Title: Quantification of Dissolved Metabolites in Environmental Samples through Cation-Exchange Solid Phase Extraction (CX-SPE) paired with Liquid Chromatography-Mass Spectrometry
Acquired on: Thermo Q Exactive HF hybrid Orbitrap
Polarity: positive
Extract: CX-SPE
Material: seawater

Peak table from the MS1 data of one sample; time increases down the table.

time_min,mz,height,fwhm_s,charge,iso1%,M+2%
11.96,216.096,1.9e4,6,-,-,-
11.97,133.063,2.2e4,28,-,-,-
11.97,279.903,2.1e4,65,-,-,-
11.99,156.102,1.4e4,6,-,-,-
12.00,137.984,1.4e4,49,-,-,-
12.00,149.060,1.4e4,10,-,-,-
12.02,398.000,1.4e4,11,-,-,-
12.02,422.184,1.4e4,20,-,-,-
12.04,218.936,8.4e4,102,-,-,-
12.04,294.952,6.7e4,238,-,-,-
12.04,176.103,3.2e4,24,-,-,-
12.04,378.863,2.6e4,37,-,-,-
12.04,382.877,2.6e4,65,-,-,-
12.04,396.916,2.1e4,100,-,-,-
12.04,194.997,2.0e4,164,-,-,-
12.04,198.149,1.7e4,118,-,-,-
12.04,515.988,1.4e4,34,-,-,-
12.05,207.018,5.0e4,178,-,-,-
12.05,134.045,3.0e4,19,-,-,-
12.05,276.895,2.6e4,55,-,-,-
12.05,338.870,2.6e4,21,-,-,-
12.05,478.865,1.7e4,17,-,-,-
12.05,222.950,1.5e4,32,-,-,-
12.07,131.126,1.7e4,23,-,-,-
12.07,198.085,1.5e4,16,-,-,-
12.08,280.900,1.4e4,29,-,-,-
12.08,416.373,1.4e4,71,-,-,-
12.12,232.912,1.5e4,57,-,-,-
12.14,400.888,6.9e4,67,-,-,-
12.14,240.918,4.1e4,62,-,-,-
12.14,438.829,1.7e4,31,-,-,-
12.14,536.165,1.3e4,21,-,-,-
12.15,356.881,3.8e4,60,-,-,-
12.15,140.143,1.4e4,40,-,-,-
12.15,150.113,1.3e4,15,-,-,-
12.17,161.129,4.3e4,159,-,-,-
12.17,322.867,2.4e4,61,-,-,-
12.17,335.978,2.1e4,69,-,-,-
12.17,256.264,1.3e4,11,-,-,-
12.18,107.967,1.4e4,64,-,-,-
12.20,336.862,2.2e4,75,-,-,-
12.20,353.207,1.3e4,16,-,-,-
12.20,137.107,1.3e4,33,-,-,-
12.22,193.002,4.6e4,179,-,-,-
12.22,118.061,3.9e4,9,-,-,-
12.22,399.891,2.1e4,53,-,-,-
12.22,131.162,2.0e4,77,-,-,-
12.22,153.033,1.7e4,8,-,-,-
12.22,678.996,1.4e4,22,-,-,-
12.22,317.997,1.4e4,43,-,-,-
12.24,106.053,3.9e4,7,-,-,-
12.25,201.033,3.7e4,11,-,-,-
12.27,140.959,7.3e4,111,-,-,-
12.27,242.223,1.7e4,54,-,-,-
12.28,360.852,1.6e4,42,-,-,-
12.30,300.885,7.1e4,86,-,-,-
12.30,167.093,2.8e4,11,-,-,-
12.30,139.097,1.5e4,21,-,-,-
12.30,354.026,1.5e4,38,-,-,-
12.32,195.088,1.5e4,100,-,-,-
12.32,148.097,1.5e4,29,-,-,-
12.33,210.930,1.5e4,30,-,-,-
12.33,204.913,1.4e4,33,-,-,-
12.33,332.869,1.3e4,34,-,-,-
12.35,106.053,3.4e4,10,-,-,-
12.37,239.149,1.4e4,44,-,-,-
12.38,102.067,8.5e4,6,-,-,-
12.38,113.108,8.4e4,9,-,-,-
12.38,130.098,7.2e4,5,-,-,-
12.38,99.092,6.0e4,8,-,-,-
12.38,114.103,5.7e4,8,-,-,-
12.38,156.991,5.0e4,163,-,-,-
12.38,154.098,4.1e4,11,-,-,-
12.38,116.082,4.1e4,8,-,-,-
12.38,169.108,3.6e4,7,-,-,-
12.38,144.113,3.3e4,9,-,-,-
12.38,153.113,3.2e4,6,-,-,-
12.38,128.118,3.0e4,4,-,-,-
12.38,139.098,3.0e4,8,-,-,-
12.38,156.113,2.8e4,7,-,-,-
12.38,155.093,2.7e4,7,-,-,-
12.38,100.051,2.6e4,11,-,-,-
12.38,170.092,2.4e4,17,-,-,-
12.38,137.082,2.3e4,11,-,-,-
12.38,88.087,2.3e4,8,-,-,-
12.38,99.067,2.2e4,9,-,-,-
12.38,141.102,2.1e4,32,-,-,-
12.38,207.124,2.1e4,9,-,-,-
12.38,103.051,2.1e4,14,-,-,-
12.38,158.092,2.0e4,7,-,-,-
12.38,141.077,1.9e4,10,-,-,-
12.38,123.067,1.9e4,7,-,-,-
12.38,152.118,1.8e4,7,-,-,-
12.38,185.140,1.8e4,13,-,-,-
12.38,170.129,1.7e4,8,-,-,-
12.38,115.051,1.6e4,36,-,-,-
12.38,86.072,1.6e4,83,-,-,-
12.38,137.071,1.6e4,126,-,-,-
12.38,101.035,1.5e4,11,-,-,-
12.38,141.066,1.5e4,82,-,-,-
